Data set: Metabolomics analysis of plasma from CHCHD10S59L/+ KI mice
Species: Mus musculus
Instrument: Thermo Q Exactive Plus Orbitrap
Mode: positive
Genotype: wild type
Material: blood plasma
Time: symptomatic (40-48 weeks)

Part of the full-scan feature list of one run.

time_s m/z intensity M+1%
251 239.176 2.0e6 16
251 362.281 2.4e5 -
251 242.095 3.3e5 19
252 72.082 4.7e5 -
253 360.147 4.8e5 10
254 269.115 9.9e5 -
254 378.222 2.9e5 -
254 351.138 3.9e5 20
255 258.171 1.9e6 17
255 86.061 8.9e5 6
255 130.050 7.1e5 7
255 172.061 3.6e5 10
255 189.088 2.0e6 7
256 84.045 2.7e5 -
257 276.099 2.4e5 -
258 126.067 3.1e5 -
259 418.158 9.2e5 -
259 175.072 5.7e5 -
259 434.249 5.1e5 31
259 432.124 4.0e5 -
259 430.128 1.3e6 -
260 264.197 3.2e5 20
260 431.131 2.7e5 -
260 576.322 7.0e5 34
260 197.054 4.4e5 -
261 195.057 3.9e5 -
261 214.119 2.5e5 13
262 248.223 2.8e5 14
262 86.061 5.4e5 -
264 316.188 1.3e6 -
264 86.061 5.2e5 -
264 254.077 2.4e5 19
265 252.079 7.2e5 17
266 114.067 1.1e6 -
266 342.141 7.7e5 -
266 364.122 3.5e5 -
266 323.234 3.1e5 26
266 300.291 1.2e6 -
266 74.061 6.8e5 -
266 229.228 6.7e5 -
